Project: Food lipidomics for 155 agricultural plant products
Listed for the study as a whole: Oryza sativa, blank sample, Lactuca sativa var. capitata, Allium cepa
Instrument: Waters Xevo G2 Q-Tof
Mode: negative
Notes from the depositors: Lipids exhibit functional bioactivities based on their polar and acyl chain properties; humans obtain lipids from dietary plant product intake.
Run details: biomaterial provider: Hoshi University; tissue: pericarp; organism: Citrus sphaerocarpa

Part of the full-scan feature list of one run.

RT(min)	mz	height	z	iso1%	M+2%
8.22	142.883	3.1e2	-	-	-
8.22	204.931	1.6e2	-	-	-
8.22	111.008	1.5e2	-	-	-
8.22	162.839	1.5e2	-	-	-
8.23	672.466	4.1e2	-	-	-
8.23	985.804	3.1e2	-	-	-
8.23	195.810	5.3e2	-	-	-
8.23	102.933	3.1e2	-	-	-
8.23	669.439	2.2e2	-	-	-
8.24	320.720	3.2e2	-	-	-
8.24	319.225	1.9e2	-	-	-
8.24	248.963	1.3e2	-	-	-
8.25	697.485	2.3e2	-	-	-
8.26	195.814	4.1e2	-	-	-
8.26	669.451	3.4e2	-	-	-
8.26	243.898	2.1e2	-	-	-
8.27	673.475	1.5e2	-	-	-
8.27	111.009	3.2e2	-	-	-
8.27	137.008	1.4e2	-	-	-
8.28	430.629	2.8e2	-	-	-
8.29	695.459	5.3e2	1	60	-
8.29	324.716	1.8e2	-	-	-
8.29	146.966	2.4e2	-	-	-
8.29	286.760	2.4e2	-	-	-
8.29	134.896	1.7e2	-	-	-
8.30	219.854	2.5e2	-	-	-
8.31	106.042	1.3e2	-	-	-
8.32	696.464	3.2e2	-	-	-
8.32	139.010	1.7e2	-	-	-
8.32	162.838	2.0e2	-	-	-
8.33	322.716	3.8e2	-	-	-
8.33	219.846	3.9e2	-	-	-
8.34	144.924	1.7e2	-	-	-
8.35	191.021	5.9e2	-	-	-
8.36	257.821	1.9e2	-	-	-
8.36	286.756	1.6e2	-	-	-
8.37	123.057	2.0e2	-	-	-
8.37	148.053	1.4e2	-	-	-
8.38	146.965	2.8e2	-	-	-
8.38	221.841	2.6e2	-	-	-
8.38	320.719	3.0e2	-	-	-
8.38	130.043	1.5e2	-	-	-
8.39	111.010	4.5e2	-	-	-
8.39	199.808	2.0e2	-	-	-
8.39	322.713	4.4e2	-	-	-
8.40	134.037	2.9e2	-	-	-
8.41	142.882	4.0e2	-	-	-
8.41	696.471	2.0e2	-	-	-
8.41	257.815	1.4e2	-	-	-
8.41	699.497	2.5e2	-	-	-
8.41	673.460	1.4e2	-	-	-
8.42	101.939	1.6e2	-	-	-
8.42	133.017	1.6e2	-	-	-
8.43	322.719	2.8e2	-	-	-
8.43	116.924	1.3e2	-	-	-
8.43	695.463	5.2e2	-	-	-
8.43	320.718	2.6e2	-	-	-
8.43	182.833	2.3e2	-	-	-
8.44	124.049	1.5e2	-	-	-
8.44	263.896	1.5e2	-	-	-
8.45	157.050	1.3e2	-	-	-
8.45	219.846	3.5e2	-	-	-
8.45	102.934	2.8e2	-	-	-
8.45	322.709	2.8e2	-	-	-
8.45	324.718	2.0e2	-	-	-
8.46	669.446	2.0e2	-	-	-
8.46	159.977	1.7e2	-	-	-
8.46	134.893	2.6e2	-	-	-
8.46	146.965	2.2e2	-	-	-
8.46	101.933	1.9e2	-	-	-
8.46	107.025	2.6e2	-	-	-
8.47	226.901	1.4e2	-	-	-
8.47	144.881	4.4e2	-	-	-
8.47	111.007	2.5e2	-	-	-
8.48	672.462	2.0e2	-	-	-
8.48	101.939	1.4e2	-	-	-
8.49	109.039	5.7e2	-	-	-
8.50	697.466	2.8e2	-	-	-
8.50	182.840	2.3e2	-	-	-
8.51	671.465	5.5e2	-	-	-
8.51	696.464	3.3e2	-	-	-
8.51	137.036	3.0e2	-	-	-
8.51	320.713	4.8e2	-	-	-
8.51	672.477	2.3e2	-	-	-
8.51	219.846	2.3e2	-	-	-
8.51	146.970	1.5e2	-	-	-
8.52	197.810	5.1e2	-	-	-
8.52	693.451	3.1e2	-	-	-
8.52	146.965	2.5e2	-	-	-
8.53	142.885	3.1e2	-	-	-
8.53	111.008	2.4e2	-	-	-
8.53	200.860	2.1e2	-	-	-
8.53	121.042	5.0e2	-	-	-
8.53	696.461	1.9e2	-	-	-
8.54	123.054	1.3e2	-	-	-
8.55	191.020	5.2e2	-	-	-
8.55	322.713	5.1e2	-	-	-
8.55	157.934	2.0e2	-	-	-
8.55	142.879	1.8e2	-	-	-
8.55	144.922	1.3e2	-	-	-
8.56	693.440	1.9e2	-	-	-
8.56	669.443	1.6e2	-	-	-
8.57	159.976	3.3e2	-	-	-
8.57	182.835	1.2e2	-	-	-
8.57	134.035	2.9e2	-	-	-
8.58	148.056	2.2e2	-	-	-
8.58	139.008	1.4e2	-	-	-
8.59	109.040	3.8e2	-	-	-
8.59	756.443	2.5e2	-	-	-
8.59	162.893	1.8e2	-	-	-
8.59	121.043	1.6e2	-	-	-
8.59	771.398	1.6e2	-	-	-
8.60	160.892	1.4e2	-	-	-
8.60	696.465	2.1e2	-	-	-
8.61	322.708	3.0e2	-	-	-
8.61	199.803	2.6e2	-	-	-
8.61	672.457	2.6e2	-	-	-
8.61	695.471	5.1e2	1	31	-
8.61	146.966	3.8e2	-	-	-
8.61	133.015	2.3e2	-	-	-
8.61	106.039	2.6e2	-	-	-
8.61	138.019	1.6e2	-	-	-
8.62	195.816	3.0e2	-	-	-
8.62	221.841	2.1e2	-	-	-
8.62	816.671	1.4e2	-	-	-
8.62	112.989	1.3e2	-	-	-
8.62	120.055	2.7e2	-	-	-
8.63	219.844	4.7e2	-	-	-
8.63	109.042	4.5e2	-	-	-
8.64	127.056	4.9e2	-	-	-
8.64	111.009	4.3e2	-	-	-
8.64	300.206	3.1e2	-	-	-
8.64	191.015	3.6e2	-	-	-
8.65	320.717	2.2e2	-	-	-
8.66	195.810	3.0e2	-	-	-
8.66	319.227	2.2e2	-	-	-
8.66	199.805	2.8e2	-	-	-
8.66	169.876	1.3e2	-	-	-
8.66	754.438	1.7e2	-	-	-
8.67	673.467	3.0e2	-	-	-
8.68	672.464	3.6e2	-	-	-
8.68	116.926	1.7e2	-	-	-
8.68	267.158	1.6e2	-	-	-
8.68	106.045	1.7e2	-	-	-
8.69	138.026	1.7e2	-	-	-
8.71	157.932	2.1e2	-	-	-
8.71	137.035	1.3e2	-	-	-
8.71	322.716	4.6e2	-	-	-
8.71	134.893	1.4e2	-	-	-
8.72	197.809	6.2e2	-	-	-
8.72	111.010	3.4e2	-	-	-
8.72	144.883	3.3e2	-	-	-
8.72	324.718	1.3e2	-	-	-
8.73	221.841	2.3e2	-	-	-
8.73	144.058	1.8e2	-	-	-
8.73	106.040	1.6e2	-	-	-
8.73	219.844	3.3e2	-	-	-
8.73	133.012	2.2e2	-	-	-
8.73	148.051	2.1e2	-	-	-
8.74	320.723	2.6e2	-	-	-
8.74	146.967	2.5e2	-	-	-
8.74	195.813	2.7e2	-	-	-
8.75	101.932	1.9e2	-	-	-
8.75	134.897	1.8e2	-	-	-
8.75	109.035	4.2e2	-	-	-
8.75	107.024	1.7e2	-	-	-
8.76	344.188	2.0e2	-	-	-
8.77	219.849	3.3e2	-	-	-
8.77	187.942	2.0e2	-	-	-
8.77	694.450	1.9e2	-	-	-
8.78	162.894	1.2e2	-	-	-
8.79	169.879	2.5e2	-	-	-
8.80	142.883	3.2e2	-	-	-
8.80	136.049	2.6e2	-	-	-
8.80	185.913	2.6e2	-	-	-
8.80	673.466	2.6e2	-	-	-
8.80	324.714	2.1e2	-	-	-
8.81	106.040	2.8e2	-	-	-
8.82	693.452	4.8e2	-	-	-
8.82	669.444	4.3e2	-	-	-
8.82	139.009	1.9e2	-	-	-
8.82	221.837	1.8e2	-	-	-
8.82	946.776	1.6e2	1	85	-
8.82	199.802	1.5e2	-	-	-
8.83	322.711	6.0e2	-	-	-
8.83	219.843	3.0e2	-	-	-
8.83	142.884	3.2e2	-	-	-
8.83	159.976	1.4e2	-	-	-
8.84	672.473	4.8e2	-	-	-
8.84	101.934	2.6e2	-	-	-
8.84	255.827	2.5e2	-	-	-
8.84	111.006	2.5e2	-	-	-
8.84	130.044	2.0e2	-	-	-
8.84	697.475	2.3e2	-	-	-
8.85	124.053	1.5e2	-	-	-
8.85	160.842	3.0e2	-	-	-
8.85	195.812	2.0e2	-	-	-
8.86	187.944	2.9e2	-	-	-
8.86	299.198	6.0e2	-	-	-
8.86	191.020	4.4e2	-	-	-
